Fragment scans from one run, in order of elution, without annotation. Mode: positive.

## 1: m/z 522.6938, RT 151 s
{520.6951, 2}
{506.3613, 62}
{506.3156, 3}
{504.3481, 25}
{501.3763, 88}
{495.2363, 3}
{478.2361, 4}
{477.2285, 27}
{463.2708, 2}
{447.3140, 2}
{447.2798, 5}
{403.2226, 4}
{377.0975, 2}
{258.1105, 4}
{184.0735, 100}
{136.9333, 4}
{125.0010, 6}
{104.1086, 15}
{88.1130, 4}
{86.0992, 3}
{60.0823, 3}

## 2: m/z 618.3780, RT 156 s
{618.3818, 14}
{572.3685, 100}
{559.1673, 6}
{550.3858, 15}
{531.2745, 2}
{513.2961, 54}
{367.3201, 4}
{88.1123, 5}

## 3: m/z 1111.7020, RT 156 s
{1111.7042, 4}
{637.3047, 42}
{581.2419, 100}
{546.3526, 21}
{525.1797, 47}
{469.1177, 11}
{393.0857, 14}
{337.0235, 17}

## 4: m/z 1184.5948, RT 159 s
{1184.6013, 39}
{695.3592, 8}
{637.3064, 4}
{548.3007, 11}
{531.2755, 100}
{411.1808, 2}
{397.2018, 5}
{119.0857, 2}

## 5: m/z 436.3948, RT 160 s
{436.3959, 14}
{408.3670, 45}
{391.3431, 78}
{302.0823, 2}
{195.1457, 3}
{195.1225, 100}
{177.1121, 4}
{151.0951, 5}
{149.0235, 4}
{133.0896, 4}
{89.0616, 2}

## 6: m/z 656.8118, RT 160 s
{654.3304, 5}
{640.3140, 41}
{639.3129, 100}
{638.3076, 9}
{637.3055, 36}
{584.2520, 11}
{583.2500, 38}
{582.2466, 10}
{581.2408, 13}
{576.3337, 3}
{531.2748, 15}
{527.1862, 9}
{526.1819, 4}
{525.1797, 3}

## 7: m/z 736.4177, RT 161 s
{736.4105, 21}
{682.3635, 100}
{637.3065, 33}
{581.2440, 26}
{525.1782, 7}
{100.1128, 2}

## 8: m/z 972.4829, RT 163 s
{972.4838, 11}
{724.4095, 2}
{655.3359, 5}
{654.3323, 26}
{638.3110, 17}
{637.3050, 100}
{581.2427, 12}

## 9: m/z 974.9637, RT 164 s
{974.9615, 13}
{972.9833, 14}
{972.4839, 12}
{660.2891, 8}
{659.2869, 50}
{655.3334, 4}
{654.3311, 14}
{640.3138, 3}
{639.3102, 5}
{638.3074, 23}
{637.3052, 100}
{582.2479, 3}
{581.2418, 18}
{525.1807, 2}

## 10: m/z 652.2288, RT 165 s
{635.2884, 29}
{538.3864, 100}
{520.3766, 10}
{184.0735, 21}

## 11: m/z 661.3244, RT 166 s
{637.3055, 67}
{616.1763, 7}
{581.2429, 100}
{525.1802, 39}
{469.1175, 6}
{393.0856, 11}
{337.0236, 10}

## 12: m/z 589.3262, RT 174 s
{589.3257, 100}
{587.4419, 1}
{531.2732, 29}
{411.1773, 2}
{397.1993, 3}
{307.1160, 1}
{263.1272, 2}
{119.0856, 1}
{59.0621, 35}

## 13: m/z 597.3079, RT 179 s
{597.3065, 58}
{539.3885, 100}
{539.2921, 4}
{539.2562, 29}
{538.3834, 5}
{537.2714, 3}
{521.3843, 6}
{496.3418, 7}
{483.1854, 2}
{455.1413, 2}
{185.0771, 3}
{184.0726, 12}
{175.0147, 3}
{159.0822, 5}
{59.0620, 13}

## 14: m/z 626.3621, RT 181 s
{626.3604, 13}
{616.1757, 100}
{557.1630, 18}
{498.1480, 3}
{88.1127, 3}

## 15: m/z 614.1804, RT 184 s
{614.1800, 46}
{589.3280, 100}
{576.3352, 8}
{555.1620, 8}
{554.2630, 5}
{531.2719, 32}
{397.2053, 3}

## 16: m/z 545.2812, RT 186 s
{545.2781, 39}
{435.1694, 100}
{379.1068, 10}
{284.2953, 31}
{229.0019, 39}
{184.0726, 2}
{183.0413, 21}
{165.0299, 3}

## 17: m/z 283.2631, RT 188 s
{283.2612, 70}
{265.2499, 82}
{265.1887, 26}
{247.2386, 56}
{238.1576, 12}
{229.1008, 16}
{227.2066, 12}
{227.0892, 26}
{227.0803, 18}
{223.1594, 14}
{199.9894, 14}
{199.0465, 18}
{181.0386, 14}
{177.1651, 28}
{171.0245, 44}
{157.1329, 30}
{156.0856, 23}
{156.0741, 10}
{151.1431, 10}
{135.1136, 32}
{127.0942, 24}
{120.9786, 15}
{114.9716, 13}
{114.9605, 100}
{84.0850, 21}
{69.0744, 11}
{57.0721, 9}
{55.0567, 16}

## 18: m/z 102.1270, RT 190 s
{102.1274, 52}
{60.0825, 30}
{60.0460, 100}
{56.0621, 2}

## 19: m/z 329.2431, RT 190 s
{329.2428, 100}
{327.2886, 53}
{327.0767, 17}
{233.0332, 2}
{152.0555, 5}

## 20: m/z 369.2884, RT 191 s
{369.2870, 100}
{362.3258, 3}
{351.3303, 2}
{351.3074, 16}
{345.2981, 40}
{327.2889, 88}
{271.2653, 6}
{253.2528, 17}
{179.1787, 2}

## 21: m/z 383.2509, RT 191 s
{383.2538, 50}
{377.2546, 7}
{369.2864, 100}
{362.3275, 2}
{359.2466, 59}
{351.3225, 4}
{351.3031, 4}
{345.3002, 14}
{341.2355, 76}
{327.3120, 6}
{327.2881, 41}
{323.2255, 13}
{271.2654, 3}
{245.1165, 3}
{235.2360, 2}

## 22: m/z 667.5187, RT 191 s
{667.5184, 100}
{607.4950, 16}
{574.3817, 82}
{515.3092, 36}
{401.2619, 2}
{391.2821, 3}
{383.2475, 5}
{369.3367, 10}
{359.2462, 6}
{350.3144, 2}
{345.2325, 9}
{341.2376, 16}
{327.2209, 10}
{323.2243, 2}
{309.2087, 3}
{146.9829, 3}

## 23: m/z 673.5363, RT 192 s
{673.5346, 54}
{667.5189, 79}
{650.1539, 2}
{631.5041, 3}
{614.1935, 4}
{607.4955, 8}
{574.3828, 28}
{515.3077, 15}
{389.2656, 5}
{383.2509, 4}
{369.3333, 3}
{367.2813, 17}
{359.2484, 11}
{345.2318, 13}
{341.2369, 13}
{329.2422, 100}
{327.2207, 14}

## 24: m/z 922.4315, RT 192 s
{922.4318, 100}
{711.5759, 5}
{656.1702, 63}
{651.5396, 4}
{638.1592, 6}
{594.1672, 6}
{521.1404, 3}
{367.2818, 86}

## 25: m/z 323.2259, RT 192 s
{323.2271, 100}
{302.3000, 50}
{302.2060, 19}
{262.9833, 23}
{229.1039, 5}
{153.0674, 9}
{56.9704, 4}

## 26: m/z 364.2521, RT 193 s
{359.2456, 67}
{355.2598, 3}
{347.3086, 31}
{346.3068, 3}
{341.2353, 100}
{329.2942, 68}
{328.2870, 4}
{323.2276, 18}
{302.3139, 4}
{273.2641, 3}
{255.2563, 9}
{97.1007, 3}
{95.0861, 2}
{57.0725, 5}

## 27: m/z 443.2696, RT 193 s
{443.2688, 68}
{413.3089, 8}
{413.2657, 100}
{413.1931, 7}
{411.9612, 3}
{401.3034, 3}
{401.2830, 6}
{401.2568, 15}
{383.2825, 7}
{383.2486, 25}
{364.3311, 2}
{359.2435, 50}
{353.3112, 2}
{347.3024, 5}
{345.2294, 22}
{342.2407, 3}
{341.2367, 75}
{329.2955, 14}
{327.2249, 27}
{323.2202, 5}
{301.1450, 6}

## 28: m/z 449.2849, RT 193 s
{449.2805, 8}
{443.3315, 27}
{443.2915, 10}
{443.2652, 48}
{443.2008, 6}
{413.2654, 80}
{407.2659, 11}
{401.2848, 5}
{401.2592, 10}
{389.2623, 9}
{387.2769, 5}
{383.2812, 15}
{383.2421, 16}
{377.2650, 5}
{368.2491, 5}
{367.2786, 45}
{363.2314, 7}
{359.2789, 5}
{359.2470, 77}
{353.3197, 5}
{345.2302, 67}
{341.2378, 100}
{329.2923, 6}
{327.2224, 57}
{323.2210, 7}
{243.0162, 11}
{104.9926, 8}
{59.0628, 9}

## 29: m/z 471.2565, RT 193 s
{471.2558, 100}
{461.2744, 1}
{449.3421, 5}
{449.3000, 4}
{449.2710, 1}
{449.2022, 7}
{449.1812, 4}
{443.3268, 15}
{443.2996, 7}
{443.2663, 14}
{443.1919, 3}
{413.3231, 1}
{413.2706, 13}
{401.2578, 3}
{389.2647, 8}
{383.2835, 7}
{382.2557, 3}
{375.3273, 3}
{373.2617, 1}
{367.3085, 2}
{367.2819, 22}
{359.2787, 1}
{359.2489, 16}
{345.2277, 8}
{341.2349, 23}
{329.2992, 1}
{327.2221, 6}

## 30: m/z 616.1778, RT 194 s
{616.1768, 100}
{597.3999, 22}
{580.3777, 2}
{557.1616, 10}
{552.3990, 2}
{498.1544, 2}
{219.1747, 67}
{203.1425, 3}

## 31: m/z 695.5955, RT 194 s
{695.6016, 15}
{676.2380, 5}
{616.3397, 3}
{616.1770, 100}
{597.4039, 8}
{557.1616, 24}
{498.1489, 4}
{351.3070, 51}
{350.3062, 3}
{219.1731, 4}

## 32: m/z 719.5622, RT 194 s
{719.5605, 100}
{717.2604, 1}
{695.5973, 5}
{695.4805, 1}
{695.3844, 1}
{695.3541, 1}
{677.2943, 1}
{676.2353, 2}
{616.1760, 19}
{597.4048, 1}
{580.5375, 1}
{557.1641, 5}
{498.1505, 1}
{393.2819, 1}
{351.3078, 28}
{350.3116, 1}
{184.0742, 1}

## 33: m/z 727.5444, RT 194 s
{727.5368, 6}
{719.5612, 100}
{695.6031, 3}
{685.5358, 2}
{667.5170, 83}
{616.1780, 7}
{607.4963, 7}
{443.2670, 17}
{383.2493, 4}
{359.2468, 3}
{351.3075, 5}
{345.2317, 6}
{341.2351, 3}
{327.2210, 6}

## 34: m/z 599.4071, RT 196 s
{599.4067, 100}
{582.3812, 11}
{526.3224, 2}
{221.1807, 37}
{220.1777, 99}
{219.1742, 87}
{204.1463, 3}
{203.1434, 2}

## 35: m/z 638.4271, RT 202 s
{638.4296, 100}
{636.3684, 2}
{621.2950, 2}
{594.1709, 2}
{582.2819, 32}
{582.2369, 4}
{581.2865, 2}
{581.2461, 3}
{578.4402, 2}
{526.2208, 9}
{526.1870, 3}
{525.1908, 2}
{469.1616, 2}
{394.0952, 5}
{393.0812, 4}
{354.1920, 13}
{353.1876, 17}
{334.3119, 17}
{317.3087, 4}
{317.2820, 8}
{298.1243, 3}
{297.1378, 2}
{184.0733, 4}
{165.0320, 7}
{59.0624, 28}

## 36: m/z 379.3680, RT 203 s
{379.3728, 100}
{361.3539, 6}
{334.3127, 11}
{313.2399, 8}
{313.1707, 8}
{296.1533, 13}
{294.9874, 8}
{292.9873, 10}
{263.2617, 8}
{253.1474, 7}
{250.9753, 16}
{232.9623, 4}
{149.0233, 13}
{127.0911, 13}
{55.0569, 4}

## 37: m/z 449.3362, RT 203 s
{449.3387, 74}
{379.3721, 25}
{379.3208, 4}
{379.2864, 11}
{379.2644, 3}
{379.2037, 9}
{334.1837, 2}
{275.0141, 3}
{250.9783, 3}
{147.1299, 3}
{118.0839, 2}
{59.0627, 100}

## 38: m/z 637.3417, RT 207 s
{581.2806, 9}
{578.4178, 100}
{560.4072, 9}
{353.1890, 7}
{184.0730, 12}
{165.0301, 2}

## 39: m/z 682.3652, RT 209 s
{682.3641, 68}
{665.3394, 2}
{654.3314, 11}
{637.3152, 100}
{581.2756, 8}
{353.1881, 5}

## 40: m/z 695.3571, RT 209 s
{695.3580, 100}
{693.1787, 1}
{682.4479, 2}
{682.3660, 41}
{640.1958, 1}
{637.3391, 22}
{581.2781, 3}
{580.5496, 2}
{580.5296, 1}
{523.1874, 1}
{353.1847, 2}
{59.0622, 8}

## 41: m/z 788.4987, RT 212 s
{788.4932, 100}
{726.3326, 3}
{684.3242, 3}
{436.3426, 92}
{436.2279, 3}
{416.3008, 3}
{398.2931, 2}
{391.2844, 61}
{279.1569, 10}
{261.1552, 4}
{209.0780, 2}
{184.0719, 29}
{167.0323, 4}
{149.0222, 23}
{59.0631, 12}

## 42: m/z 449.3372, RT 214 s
{449.3381, 13}
{413.2664, 100}
{301.1406, 5}
{59.0627, 24}

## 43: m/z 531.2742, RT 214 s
{531.2735, 97}
{492.4030, 15}
{492.2232, 3}
{489.1250, 3}
{475.2989, 10}
{449.3510, 2}
{449.3318, 4}
{419.2320, 5}
{413.2648, 22}
{411.1782, 11}
{397.2020, 19}
{363.1732, 8}
{325.2208, 3}
{307.1182, 13}
{263.1289, 4}
{251.0490, 6}
{243.1021, 4}
{237.1672, 2}
{235.1492, 7}
{133.0647, 23}
{119.0856, 100}

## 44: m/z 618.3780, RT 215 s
{618.3804, 6}
{616.1760, 100}
{559.1661, 3}
{557.1611, 18}
{498.1494, 3}
{88.1124, 3}

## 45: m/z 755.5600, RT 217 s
{755.5591, 29}
{738.5315, 26}
{498.2873, 46}
{480.2764, 100}
{478.3897, 7}
{462.2663, 27}
{355.2632, 7}
{337.2525, 9}
{319.2408, 2}
{126.0213, 6}

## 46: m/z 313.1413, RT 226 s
{313.1405, 9}
{298.3090, 100}
{297.3688, 4}
{256.2635, 11}
{205.0832, 3}
{149.0210, 11}
{91.0562, 5}

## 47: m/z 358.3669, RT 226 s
{358.3672, 100}
{341.0930, 44}
{335.0277, 7}
{323.2040, 3}
{313.3666, 3}
{313.3266, 7}
{313.3154, 5}
{313.2567, 7}
{313.1743, 3}
{312.3905, 3}
{312.3439, 12}
{312.3238, 19}
{298.3305, 5}
{298.3077, 77}
{292.9838, 12}
{274.9718, 8}
{256.2726, 12}
{247.0539, 9}
{233.0333, 6}
{228.0968, 4}
{152.0621, 2}
{149.0226, 12}

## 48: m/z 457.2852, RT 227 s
{457.2875, 50}
{415.3039, 9}
{401.2224, 56}
{397.2907, 10}
{376.3362, 6}
{376.2801, 5}
{376.2638, 3}
{376.1537, 2}
{373.2659, 5}
{359.3168, 63}
{359.2480, 2}
{358.3752, 3}
{355.2583, 4}
{345.3358, 4}
{345.1632, 17}
{341.3055, 100}
{341.2365, 9}
{341.2248, 3}
{341.0872, 8}
{312.3314, 6}
{303.1806, 3}
{298.3090, 8}
{292.9903, 4}
{289.1000, 4}
{285.2812, 4}
{285.1692, 5}
{267.2763, 4}
{267.2671, 22}

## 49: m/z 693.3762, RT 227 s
{693.3760, 53}
{633.1721, 3}
{566.4164, 100}
{548.4047, 6}
{457.3010, 7}
{401.2240, 3}
{184.0734, 14}
{59.0628, 10}

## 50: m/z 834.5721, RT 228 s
{834.5793, 48}
{817.5425, 77}
{817.4258, 3}
{816.5686, 11}
{772.5306, 3}
{772.0756, 3}
{761.4851, 15}
{716.4586, 4}
{705.4338, 7}
{693.4931, 16}
{693.4638, 3}
{693.4348, 3}
{693.3784, 100}
{693.2834, 3}
{688.4093, 4}
{688.3841, 8}
{660.4001, 4}
{633.1700, 13}
{632.3326, 10}
{604.3334, 4}
{576.2838, 5}
{576.2650, 13}
{566.4157, 64}
{548.4016, 13}
{470.2317, 3}
{336.1885, 4}
{219.1761, 9}
{184.0728, 9}

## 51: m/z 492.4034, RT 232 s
{492.4038, 44}
{475.2976, 38}
{447.1529, 2}
{429.3091, 4}
{429.2399, 32}
{423.2247, 4}
{419.2339, 22}
{391.2861, 5}
{387.0163, 3}
{363.1716, 24}
{358.3058, 2}
{336.3519, 2}
{336.3203, 3}
{325.2156, 3}
{307.1113, 12}
{251.0455, 8}
{171.1140, 3}
{167.0339, 2}
{157.0994, 2}
{102.1280, 100}
{101.1089, 2}
{60.0819, 6}

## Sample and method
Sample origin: Mus musculus
Time: 10 months
Material: plasma
Treatment: maternal control diet, no BPA
Project: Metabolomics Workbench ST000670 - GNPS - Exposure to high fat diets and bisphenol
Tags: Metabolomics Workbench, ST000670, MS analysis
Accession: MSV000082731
